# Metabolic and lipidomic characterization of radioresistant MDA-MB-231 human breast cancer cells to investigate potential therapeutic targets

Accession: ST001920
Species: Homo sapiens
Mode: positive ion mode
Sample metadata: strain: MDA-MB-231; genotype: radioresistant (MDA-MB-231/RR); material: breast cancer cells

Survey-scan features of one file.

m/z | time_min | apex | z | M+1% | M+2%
762.5 | 0.67 | 3.5e4 | - | - | -
593.0 | 0.67 | 3.0e4 | - | - | -
613.2 | 0.67 | 2.1e4 | - | - | -
671.4 | 0.67 | 1.9e4 | - | - | -
733.5 | 0.67 | 3.4e4 | - | - | -
706.6 | 0.67 | 2.3e4 | - | - | -
810.0 | 0.67 | 2.1e4 | 1 | 68 | -
744.5 | 0.67 | 2.1e4 | - | - | -
1168.6 | 0.67 | 1.8e4 | - | - | -
897.9 | 0.67 | 1.8e4 | - | - | -
595.8 | 0.67 | 2.4e4 | - | - | -
576.0 | 0.67 | 2.0e4 | - | - | -
577.5 | 0.67 | 2.0e4 | - | - | -
734.5 | 0.67 | 3.5e4 | 1 | 60 | -
782.5 | 0.67 | 2.9e4 | - | - | -
808.0 | 0.67 | 2.3e4 | - | - | -
746.9 | 0.67 | 2.2e4 | - | - | -
756.5 | 0.67 | 2.1e4 | - | - | -
813.6 | 0.67 | 2.1e4 | - | - | -
1168.4 | 0.67 | 1.9e4 | - | - | -
832.0 | 0.67 | 3.5e4 | - | - | -
815.1 | 0.67 | 3.2e4 | - | - | -
754.6 | 0.67 | 1.9e4 | - | - | -
807.4 | 0.67 | 1.9e4 | - | - | -
718.5 | 0.68 | 3.3e4 | 1 | 58 | -
985.6 | 0.68 | 2.6e4 | - | - | -
598.8 | 0.68 | 2.4e4 | - | - | -
598.8 | 0.68 | 2.3e4 | - | - | -
806.2 | 0.68 | 2.0e4 | - | - | -
624.0 | 0.68 | 2.0e4 | - | - | -
733.6 | 0.68 | 3.0e4 | - | - | -
576.4 | 0.68 | 2.4e4 | - | - | -
1041.9 | 0.68 | 1.9e4 | - | - | -
706.6 | 0.68 | 2.9e4 | - | - | -
748.4 | 0.68 | 2.5e4 | - | - | -
832.5 | 0.68 | 2.2e4 | - | - | -
1071.8 | 0.68 | 2.2e4 | - | - | -
533.3 | 0.68 | 2.1e4 | - | - | -
687.2 | 0.68 | 1.9e4 | - | - | -
985.3 | 0.68 | 2.9e4 | - | - | -
595.8 | 0.68 | 2.5e4 | - | - | -
1014.7 | 0.68 | 2.2e4 | - | - | -
640.6 | 0.68 | 2.0e4 | - | - | -
561.2 | 0.68 | 1.9e4 | - | - | -
626.1 | 0.68 | 1.8e4 | - | - | -
585.2 | 0.69 | 3.0e4 | - | - | -
897.1 | 0.69 | 2.1e4 | - | - | -
564.2 | 0.69 | 2.5e4 | - | - | -
586.1 | 0.69 | 2.3e4 | 1 | 52 | -
793.2 | 0.69 | 2.1e4 | - | - | -
612.0 | 0.69 | 2.6e4 | - | - | -
816.8 | 0.69 | 2.4e4 | - | - | -
685.1 | 0.69 | 2.2e4 | - | - | -
615.1 | 0.69 | 2.1e4 | - | - | -
686.0 | 0.69 | 1.9e4 | - | - | -
1036.1 | 0.69 | 3.1e4 | - | - | -
1055.2 | 0.69 | 2.8e4 | - | - | -
577.9 | 0.69 | 2.8e4 | - | - | -
734.0 | 0.69 | 2.1e4 | - | - | -
522.9 | 0.69 | 1.9e4 | - | - | -
749.2 | 0.69 | 1.9e4 | - | - | -
578.2 | 0.70 | 3.2e4 | - | - | -
986.4 | 0.70 | 2.6e4 | - | - | -
772.7 | 0.70 | 2.3e4 | - | - | -
781.3 | 0.70 | 2.1e4 | - | - | -
593.3 | 0.70 | 1.9e4 | - | - | -
608.8 | 0.70 | 3.1e4 | - | - | -
815.7 | 0.70 | 2.3e4 | - | - | -
824.5 | 0.70 | 2.2e4 | - | - | -
896.7 | 0.70 | 2.2e4 | - | - | -
811.5 | 0.70 | 2.1e4 | 1 | 78 | -
794.4 | 0.70 | 2.0e4 | - | - | -
789.0 | 0.70 | 3.3e4 | - | - | -
774.6 | 0.70 | 2.8e4 | - | - | -
805.6 | 0.70 | 2.7e4 | - | - | -
783.5 | 0.70 | 2.6e4 | - | - | -
580.9 | 0.70 | 2.1e4 | - | - | -
537.1 | 0.70 | 2.1e4 | - | - | -
796.2 | 0.70 | 2.3e4 | - | - | -
586.2 | 0.70 | 1.9e4 | - | - | -
835.3 | 0.70 | 1.9e4 | - | - | -
578.5 | 0.70 | 3.5e4 | - | - | -
1009.0 | 0.70 | 3.2e4 | - | - | -
808.9 | 0.70 | 2.5e4 | - | - | -
613.0 | 0.70 | 2.5e4 | - | - | -
1038.1 | 0.70 | 2.2e4 | - | - | -
763.4 | 0.70 | 2.1e4 | - | - | -
1015.1 | 0.70 | 1.8e4 | - | - | -
1169.1 | 0.70 | 1.8e4 | - | - | -
746.4 | 0.71 | 3.6e4 | - | - | -
688.0 | 0.71 | 1.9e4 | - | - | -
807.7 | 0.71 | 1.8e4 | - | - | -
758.3 | 0.71 | 3.3e4 | - | - | -
579.8 | 0.71 | 2.6e4 | - | - | -
769.4 | 0.71 | 1.9e4 | - | - | -
625.0 | 0.71 | 3.7e4 | - | - | -
677.3 | 0.71 | 2.7e4 | - | - | -
721.3 | 0.71 | 2.7e4 | - | - | -
750.5 | 0.71 | 2.5e4 | - | - | -
627.0 | 0.71 | 2.2e4 | - | - | -
820.2 | 0.71 | 3.7e4 | 1 | 71 | -
592.1 | 0.71 | 2.4e4 | - | - | -
625.3 | 0.71 | 2.2e4 | - | - | -
748.5 | 0.71 | 2.0e4 | - | - | -
813.3 | 0.71 | 2.0e4 | - | - | -
614.4 | 0.71 | 1.9e4 | - | - | -
806.5 | 0.71 | 2.1e4 | - | - | -
485.3 | 0.71 | 2.1e4 | - | - | -
831.1 | 0.71 | 2.0e4 | - | - | -
895.4 | 0.72 | 3.5e4 | - | - | -
792.6 | 0.72 | 2.3e4 | - | - | -
1009.4 | 0.72 | 3.6e4 | - | - | -
746.3 | 0.72 | 2.9e4 | - | - | -
576.5 | 0.72 | 2.7e4 | - | - | -
797.4 | 0.72 | 2.6e4 | - | - | -
834.0 | 0.72 | 2.4e4 | - | - | -
718.5 | 0.72 | 3.3e4 | - | - | -
985.6 | 0.72 | 2.5e4 | - | - | -
823.4 | 0.72 | 2.2e4 | - | - | -
826.0 | 0.72 | 2.0e4 | - | - | -
777.4 | 0.72 | 2.0e4 | - | - | -
593.3 | 0.72 | 2.7e4 | - | - | -
733.4 | 0.72 | 2.7e4 | - | - | -
815.6 | 0.72 | 2.6e4 | - | - | -
776.0 | 0.72 | 2.0e4 | - | - | -
609.2 | 0.73 | 3.4e4 | - | - | -
795.6 | 0.73 | 2.5e4 | - | - | -
688.7 | 0.73 | 2.0e4 | - | - | -
606.7 | 0.73 | 1.9e4 | - | - | -
1071.1 | 0.73 | 1.9e4 | - | - | -
987.6 | 0.73 | 1.8e4 | - | - | -
1168.2 | 0.73 | 1.8e4 | 1 | 103 | -
819.9 | 0.73 | 3.8e4 | - | - | -
782.9 | 0.73 | 3.1e4 | - | - | -
522.5 | 0.73 | 2.1e4 | - | - | -
894.6 | 0.73 | 2.2e4 | - | - | -
1041.7 | 0.73 | 2.1e4 | 1 | 81 | -
578.7 | 0.73 | 3.5e4 | - | - | -
768.5 | 0.73 | 2.9e4 | - | - | -
792.4 | 0.73 | 2.3e4 | - | - | -
504.5 | 0.73 | 2.1e4 | - | - | -
485.0 | 0.73 | 2.0e4 | - | - | -
735.0 | 0.73 | 2.0e4 | - | - | -
591.9 | 0.73 | 2.0e4 | - | - | -
826.2 | 0.73 | 1.9e4 | - | - | -
1034.4 | 0.73 | 1.8e4 | - | - | -
784.7 | 0.73 | 3.4e4 | - | - | -
798.3 | 0.73 | 2.4e4 | - | - | -
797.8 | 0.73 | 2.2e4 | - | - | -
752.4 | 0.73 | 2.0e4 | - | - | -
533.1 | 0.73 | 1.8e4 | - | - | -
817.3 | 0.74 | 3.7e4 | - | - | -
774.5 | 0.74 | 2.9e4 | - | - | -
1015.2 | 0.74 | 2.1e4 | - | - | -
703.6 | 0.74 | 2.4e4 | 1 | 68 | -
721.4 | 0.74 | 2.3e4 | - | - | -
791.1 | 0.74 | 2.1e4 | - | - | -
1042.3 | 0.74 | 1.9e4 | - | - | -
694.1 | 0.74 | 1.8e4 | - | - | -
782.6 | 0.74 | 3.2e4 | - | - | -
810.3 | 0.74 | 2.1e4 | - | - | -
773.9 | 0.74 | 2.1e4 | - | - | -
624.7 | 0.74 | 2.0e4 | - | - | -
1040.6 | 0.74 | 1.8e4 | - | - | -
734.6 | 0.74 | 3.4e4 | - | - | -
815.4 | 0.74 | 3.3e4 | - | - | -
810.6 | 0.74 | 3.3e4 | - | - | -
821.4 | 0.74 | 2.3e4 | - | - | -
1168.2 | 0.74 | 2.3e4 | - | - | -
1038.8 | 0.74 | 2.1e4 | - | - | -
688.3 | 0.74 | 2.1e4 | - | - | -
684.3 | 0.74 | 1.9e4 | - | - | -
780.4 | 0.74 | 1.9e4 | - | - | -
783.4 | 0.74 | 2.8e4 | - | - | -
822.5 | 0.74 | 2.6e4 | - | - | -
747.5 | 0.74 | 2.2e4 | - | - | -
583.1 | 0.74 | 2.0e4 | - | - | -
671.3 | 0.74 | 1.9e4 | - | - | -
1043.2 | 0.74 | 1.8e4 | - | - | -
611.0 | 0.75 | 3.5e4 | - | - | -
814.7 | 0.75 | 2.5e4 | - | - | -
685.4 | 0.75 | 1.9e4 | - | - | -
823.1 | 0.75 | 1.8e4 | - | - | -
777.4 | 0.75 | 1.8e4 | - | - | -
532.3 | 0.75 | 3.2e4 | - | - | -
821.1 | 0.75 | 3.1e4 | - | - | -
609.9 | 0.75 | 3.0e4 | - | - | -
704.6 | 0.75 | 2.5e4 | - | - | -
747.4 | 0.75 | 2.5e4 | - | - | -
754.6 | 0.75 | 2.5e4 | - | - | -
834.5 | 0.75 | 2.2e4 | - | - | -
686.6 | 0.75 | 2.0e4 | - | - | -
1169.4 | 0.75 | 2.0e4 | - | - | -
686.1 | 0.75 | 1.9e4 | - | - | -
610.6 | 0.75 | 3.3e4 | - | - | -
744.5 | 0.75 | 2.1e4 | 1 | 71 | -
805.0 | 0.75 | 3.4e4 | - | - | -
796.3 | 0.75 | 2.3e4 | - | - | -
790.8 | 0.75 | 2.2e4 | - | - | -
616.9 | 0.75 | 2.1e4 | - | - | -
